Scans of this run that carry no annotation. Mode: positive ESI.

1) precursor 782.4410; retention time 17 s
质荷比;相对强度
80.9490;116
196.8650;327
198.8618;301
254.8242;659
256.8204;999
258.8174;455
312.7834;203
314.7781;310
316.7754;275
370.7421;160
372.7389;436
374.7354;383
376.7347;153
428.6993;135
430.6973;542
432.6938;514
434.6888;199
488.6536;247
490.6530;286
546.6129;149
548.6090;179
550.6070;139

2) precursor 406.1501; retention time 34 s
质荷比;相对强度
150.0559;136
304.1123;50
406.1501;999

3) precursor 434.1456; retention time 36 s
质荷比;相对强度
85.0298;61
114.1039;95
130.0493;296
150.0552;568
151.0623;96
164.0690;63
207.0639;33
256.0640;69
286.1078;204
287.1135;58
304.1190;426
305.1222;105
318.1368;88
389.1721;125
416.1406;100
434.1450;999

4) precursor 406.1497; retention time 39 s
质荷比;相对强度
150.0571;184
151.0610;24
161.0575;16
209.0720;17
254.0678;23
256.0633;28
273.1071;22
286.1064;19
304.1230;33
344.1111;57
344.1494;32
362.1225;101
363.1203;31
376.1259;15
403.2200;17
406.1500;999

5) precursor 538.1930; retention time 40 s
质荷比;相对强度
376.0724;28
376.1406;999
377.1441;234
378.1505;36
538.1962;235

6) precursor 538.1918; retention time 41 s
质荷比;相对强度
247.0041;35
247.0484;37
265.0152;38
339.1106;64
365.0910;38
376.1416;999
377.1423;240
378.1456;52
538.1904;221

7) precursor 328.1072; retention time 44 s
质荷比;相对强度
91.0545;88
119.0488;130
137.0599;999
138.0651;77
174.0444;391
175.0065;76
175.0380;253
177.0517;286
181.0169;44
183.0486;226
192.0545;125
193.0173;214
197.0094;37
199.0290;73
211.0282;380
212.0335;45
215.0235;54
227.0228;76
229.0386;669
230.0411;40
245.0344;58
247.0494;213

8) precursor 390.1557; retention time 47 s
质荷比;相对强度
87.0458;77
137.0583;56
141.0542;32
150.0555;371
151.0376;47
151.0630;70
165.1133;32
211.0582;41
229.0414;62
237.0726;87
256.0616;40
257.0337;69
286.1075;77
304.1202;200
388.1405;96
390.1559;999

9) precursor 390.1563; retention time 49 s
质荷比;相对强度
87.0456;77
137.0587;48
150.0536;530
151.0584;93
236.0936;70
286.1049;166
304.1176;341
305.1222;94
318.1345;48
388.1372;105
390.1543;999

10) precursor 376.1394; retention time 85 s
质荷比;相对强度
150.0564;47
259.0798;60
330.0974;112
344.1165;46
376.1396;999

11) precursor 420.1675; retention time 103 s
质荷比;相对强度
164.0715;129
420.1669;999

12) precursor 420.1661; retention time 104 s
质荷比;相对强度
164.0713;162
402.1523;41
420.1652;999

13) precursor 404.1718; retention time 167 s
质荷比;相对强度
106.0663;32
150.0545;293
151.0605;120
286.1085;72
304.1173;109
305.1155;39
402.1533;54
402.1938;105
404.1701;999

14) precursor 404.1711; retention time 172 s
质荷比;相对强度
137.0566;28
150.0550;419
151.0606;63
256.0628;59
268.0981;20
286.1066;135
287.1106;21
304.1172;237
305.1188;29
404.1707;999

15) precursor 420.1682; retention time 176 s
质荷比;相对强度
114.1016;118
237.0996;78
251.0872;174
338.1479;72
358.1284;52
390.1580;71
418.1490;307
420.1650;999

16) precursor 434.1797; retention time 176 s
质荷比;相对强度
133.0312;140
150.0615;51
178.0867;60
189.0886;42
251.0862;74
277.1098;61
434.1807;999

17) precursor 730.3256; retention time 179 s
质荷比;相对强度
187.1414;109
197.1286;117
215.1377;81
231.0982;162
269.1829;81
326.1759;96
337.1492;583
338.1536;98
355.1628;633
356.1654;105
383.1578;170
456.2094;490
466.1961;196
484.2036;165
516.1940;136
569.2945;445
570.2945;142
579.2795;162
597.2875;84
617.2437;172
618.2436;93
730.3226;999

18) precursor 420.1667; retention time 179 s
质荷比;相对强度
114.1020;156
164.0714;64
165.0788;32
178.0892;131
237.1013;38
284.0895;31
286.1040;37
314.1327;32
318.1356;58
332.1518;112
418.1115;29
418.1515;134
418.1865;325
420.1667;999

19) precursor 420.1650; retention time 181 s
质荷比;相对强度
72.0811;60
114.1039;179
164.0715;89
165.0544;89
178.0861;278
179.0913;58
268.0926;47
286.1034;72
304.1314;49
318.1363;98
319.1432;45
332.1499;205
418.1851;839
420.1671;999

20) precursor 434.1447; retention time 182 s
质荷比;相对强度
114.1022;46
137.0585;32
164.0732;32
281.0913;111
321.1264;51
344.1509;31
388.1387;66
390.1563;30
434.1451;999

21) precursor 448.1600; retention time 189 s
质荷比;相对强度
85.0281;36
114.1041;65
137.0622;26
164.0700;136
165.0732;31
249.0722;25
268.1022;46
286.1059;58
298.1392;26
300.1238;41
318.1309;224
319.1377;55
448.1599;999

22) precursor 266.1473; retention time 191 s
质荷比;相对强度
107.0714;45
134.0606;46
137.0565;72
146.0948;58
151.0646;75
166.0864;999
167.0936;123
180.1037;79

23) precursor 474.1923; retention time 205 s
质荷比;相对强度
85.0296;84
97.0773;94
114.0774;78
114.1032;999
127.0367;102
137.0583;146
140.0949;84
150.0532;83
164.0689;75
187.1085;121
252.1100;238
273.1148;223
284.1271;90
293.1311;189
315.1255;321
324.1315;179
360.1476;92
374.1416;86
423.1265;98
431.1833;87
458.1420;94
471.1937;151

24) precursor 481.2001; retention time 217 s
质荷比;相对强度
72.0837;78
97.0769;111
114.1023;999
115.1057;71
127.0404;57
137.0593;257
138.0629;45
158.0889;47
169.0958;48
178.0871;49
237.1239;154
258.1275;100
259.1207;184
260.1248;47
280.1247;179
291.1335;47
300.1407;276
301.1374;58
322.1351;293
331.1407;136
360.1443;66
457.2189;46

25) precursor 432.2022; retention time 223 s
质荷比;相对强度
114.1037;111
120.0824;43
137.0581;29
151.0403;63
164.0696;410
165.0749;42
181.0857;31
222.1178;31
244.1145;25
265.1193;21
268.0918;24
270.0769;30
285.1391;33
286.1065;29
300.1239;54
304.1177;21
307.1300;26
318.1344;243
319.1397;60
320.1350;20
430.1557;31
432.2029;999

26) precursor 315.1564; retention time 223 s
质荷比;相对强度
104.0484;20
114.1021;25
120.0808;90
122.0589;21
132.0443;28
137.0599;46
150.0559;60
151.0640;36
164.0705;999
165.0744;67
226.0847;21
268.1000;24
270.0759;192
271.0857;27
286.1072;34
300.1241;105

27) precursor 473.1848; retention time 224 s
质荷比;相对强度
71.0492;41
85.0288;65
97.0750;53
114.1033;999
115.1067;76
120.0814;36
137.0599;160
139.0860;40
163.0389;110
164.0437;39
164.0714;77
206.1163;49
220.1030;343
229.1072;42
238.1142;52
251.1368;36
326.1037;106
327.1040;39
422.1723;79
423.1833;35
431.1871;50
470.1444;36

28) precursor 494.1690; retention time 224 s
质荷比;相对强度
114.1034;339
120.0821;59
137.0648;111
140.0336;201
145.0653;68
163.0409;74
163.0768;59
181.0862;143
240.0502;747
241.0516;85
253.0823;107
253.1072;73
254.0669;499
255.0719;170
256.0486;93
288.0703;99
332.1485;299
416.1402;75
420.1266;129
434.1445;999
435.1478;212
436.1443;60

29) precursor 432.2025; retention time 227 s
质荷比;相对强度
114.1030;23
120.0794;13
121.0629;11
137.0573;22
150.0563;17
164.0704;229
165.0761;31
166.0839;9
268.0970;12
270.0758;16
271.0794;9
272.0894;10
286.1095;19
287.1089;7
300.1242;22
314.1403;7
318.1339;66
319.1371;12
385.1770;7
400.1704;8
430.1512;9
432.2020;999

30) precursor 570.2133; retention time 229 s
质荷比;相对强度
85.0295;58
97.0774;44
114.1026;999
115.1063;73
121.0651;36
129.0537;36
135.0450;30
137.0595;204
145.0265;30
163.0388;951
164.0418;85
237.1044;25
258.1094;97
307.0831;48
313.1477;38
325.0910;46
335.1422;364
336.1464;32
416.1325;26
419.1510;41
430.1524;44
568.2173;144

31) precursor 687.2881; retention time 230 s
质荷比;相对强度
114.1033;999
115.1047;61
137.0614;23
163.0383;26
447.2240;341
448.2281;110
449.2297;28
655.2491;26
684.1854;27
685.2282;25
685.2957;28
687.2855;289

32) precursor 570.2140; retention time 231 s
质荷比;相对强度
72.0827;77
114.1034;999
115.1066;65
121.0661;66
137.0589;368
145.0287;60
163.0401;507
250.1439;68
258.1011;71
286.1113;55
304.1221;66
335.1403;227
370.1445;62
414.1272;68
497.6987;61
568.1979;91

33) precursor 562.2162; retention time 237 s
质荷比;相对强度
97.0773;52
114.1025;999
115.1076;72
121.0659;182
137.0593;87
145.0264;63
147.0451;290
163.0391;750
164.0447;103
164.0715;84
251.0538;124
267.1190;185
304.1197;50
317.0976;135
318.1346;54
327.1438;265
331.0798;144
332.0824;59
401.1182;153
559.1422;300
560.1472;140
560.2582;47

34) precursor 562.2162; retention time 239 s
质荷比;相对强度
114.1034;999
115.1047;100
119.0512;64
121.0663;116
137.0601;175
163.0383;77
163.0755;86
180.1006;55
205.0450;58
271.0630;102
309.1298;162
318.1338;57
323.1046;64
331.1226;55
337.1011;59
390.1495;55
453.2144;59
559.1812;59
560.2451;68

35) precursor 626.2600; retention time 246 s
质荷比;相对强度
114.1027;46
137.0601;36
393.9752;21
434.1364;22
456.9931;28
472.1990;40
476.9970;25
477.9920;23
478.9950;31
540.0095;35
541.0119;96
542.0064;21
559.0178;40
622.0340;66
623.0325;999
624.0342;280
626.2589;261

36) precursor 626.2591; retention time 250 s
质荷比;相对强度
114.1033;83
137.0606;70
163.0405;21
394.9743;21
446.1837;24
458.1833;22
472.1937;93
473.2015;40
476.9948;25
490.2071;57
491.2011;21
540.0023;45
541.0073;110
542.0070;28
559.0176;31
622.0276;45
623.0316;999
624.0330;290
626.2585;520

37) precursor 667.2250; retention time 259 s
质荷比;相对强度
97.0767;40
114.1030;999
115.1032;61
137.0582;59
251.1492;48
313.0707;66
355.1630;34
405.1503;21
540.0012;22
563.2134;106
564.2212;53
622.0295;425
623.0322;47
667.2191;33

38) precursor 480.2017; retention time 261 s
质荷比;相对强度
114.1021;212
121.0649;120
131.0507;111
137.0593;209
147.0827;53
164.0722;89
175.0744;212
176.0772;62
178.0891;58
180.1028;65
193.0860;62
300.1579;74
332.1476;183
385.0568;56
478.1495;58
480.2016;999

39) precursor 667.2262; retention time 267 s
质荷比;相对强度
114.1023;506
115.1039;33
137.0586;79
540.0027;61
563.2127;74
564.2046;38
622.0273;999
623.0391;144

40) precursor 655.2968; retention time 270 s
质荷比;相对强度
114.1027;999
115.1050;66
137.0594;133
275.0919;40
335.1450;43
431.2230;132
456.1439;102
457.1445;46
653.2220;353
655.2971;102

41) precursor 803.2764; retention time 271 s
质荷比;相对强度
97.0794;21
114.1032;999
115.1059;53
137.0606;21
313.0686;49
563.2134;258
564.2203;57
803.2754;290

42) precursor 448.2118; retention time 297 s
质荷比;相对强度
105.0705;733
118.0882;171
121.0663;172
137.0559;257
259.0906;158
284.1624;190
296.1306;180
300.1449;145
310.1488;169
313.0723;266
362.1039;358
375.0740;216
390.0998;336
391.0959;268
418.0951;647
419.0993;185
435.0977;244
436.1034;214
448.2150;999

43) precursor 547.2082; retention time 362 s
质荷比;相对强度
119.0485;37
137.0591;303
242.1161;39
337.1181;999
338.1194;217
339.1334;71
351.1356;281
352.1379;34
379.0752;28
379.1310;223
380.1365;50
381.1415;30
381.2177;28
473.1717;754
474.1750;258
475.1822;56
545.2769;37

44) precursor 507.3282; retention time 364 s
质荷比;相对强度
335.2160;42
345.1927;35
463.2318;78
505.3022;53
507.3269;999

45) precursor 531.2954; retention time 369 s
质荷比;相对强度
337.1199;35
367.2454;661
368.2493;143
373.2335;46
475.3068;44
531.2925;999

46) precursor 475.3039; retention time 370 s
质荷比;相对强度
121.0662;51
147.0483;122
475.3016;999

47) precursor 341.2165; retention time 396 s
质荷比;相对强度
79.0559;105
109.1014;118
121.0996;84
123.1163;64
135.1178;78
211.0656;97
217.0760;208
223.0655;140
241.0743;335
242.0611;63
243.0827;67
245.0677;151
247.0816;91
259.0862;999
260.0842;75
261.1050;170
263.0824;77
277.0955;248
297.1333;62
333.1733;424
334.1768;164

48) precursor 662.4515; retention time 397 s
质荷比;相对强度
155.0128;86
259.2070;262
275.2003;155
277.2145;327
279.2373;93
293.2125;102
295.2241;119
337.2767;600
540.0149;83
622.0245;999
662.4487;106

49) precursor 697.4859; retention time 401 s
质荷比;相对强度
661.4333;7
662.4277;8
697.4857;999

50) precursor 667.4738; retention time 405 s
质荷比;相对强度
295.2283;5
339.2877;5
347.1674;7
539.3561;5
558.0200;5
622.0270;158
623.0311;28
624.0361;7
664.4355;5
665.4622;16
667.4744;999

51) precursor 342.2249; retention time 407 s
质荷比;相对强度
107.0856;148
109.1022;294
133.1031;142
135.1190;150
145.1049;152
149.1352;175
194.1043;142
213.0797;152
217.0783;174
231.0906;185
241.0763;188
247.0869;400
255.0953;144
259.0851;895
261.0973;166
263.0814;210
277.0942;594
323.1956;221
333.1782;166
335.1920;999
336.1935;321

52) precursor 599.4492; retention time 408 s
质荷比;相对强度
81.0709;69
95.0875;47
104.1092;76
135.1164;46
149.1312;43
173.0220;50
184.0712;54
259.2042;42
261.0382;97
265.2567;53
275.2002;116
335.0756;61
339.2894;999
340.2948;121
341.2944;41
483.2484;147
520.3370;40
542.3242;137
543.3224;46

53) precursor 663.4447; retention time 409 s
质荷比;相对强度
104.1076;93
155.0144;125
279.2327;63
309.0218;60
335.1873;64
337.2722;127
339.2903;622
340.2916;145
443.1627;65
542.3175;58
621.9649;56
622.0266;625
623.0231;112
661.4284;93
663.4460;999

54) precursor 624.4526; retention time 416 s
质荷比;相对强度
393.9724;21
477.9890;35
540.0063;100
558.0150;33
622.0287;999
624.4523;631

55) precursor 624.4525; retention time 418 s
质荷比;相对强度
475.9955;24
477.9884;39
540.0057;91
558.0178;32
622.0285;999
624.4526;729

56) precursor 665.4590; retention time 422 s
质荷比;相对强度
104.1070;57
155.0098;80
337.2764;97
339.2881;281
340.2883;61
570.2711;55
622.0270;999
623.0327;231
663.4374;57
665.4584;399

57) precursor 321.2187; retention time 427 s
质荷比;相对强度
177.1062;855
309.1765;999
317.1821;779

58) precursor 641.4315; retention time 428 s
质荷比;相对强度
95.0850;32
135.1164;37
139.1156;40
177.1653;31
189.1126;41
259.2101;47
261.2213;57
277.2178;119
279.2336;198
295.2275;145
297.2418;35
345.1946;30
555.4388;32
573.4510;52
591.4550;53
639.4141;43
641.4296;999

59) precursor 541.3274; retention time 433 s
质荷比;相对强度
104.1081;110
146.9800;36
339.2872;55
470.3374;46
470.8401;24
485.2630;275
486.2670;55
497.3514;53
529.3200;26
539.3182;999
541.3217;60

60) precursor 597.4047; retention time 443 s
质荷比;相对强度
121.1002;41
147.1171;37
221.1565;33
277.2147;179
295.2289;141
309.1772;32
327.1890;98
328.1909;36
341.3016;31
345.1969;130
529.4238;33
547.4319;59
579.3888;46
580.3939;32
597.4028;999

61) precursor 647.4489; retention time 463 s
质荷比;相对强度
133.0873;14
184.0714;19
647.4475;999

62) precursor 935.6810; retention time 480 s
质荷比;相对强度
277.2167;15
278.2195;14
933.6634;48
935.6802;999

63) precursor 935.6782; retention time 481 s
质荷比;相对强度
935.5622;54
935.6815;999

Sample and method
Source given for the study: food metagenome
MS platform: maXis
Run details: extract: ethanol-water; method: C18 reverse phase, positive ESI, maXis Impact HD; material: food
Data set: GFOP - Food - Plate1-26;28
Accession: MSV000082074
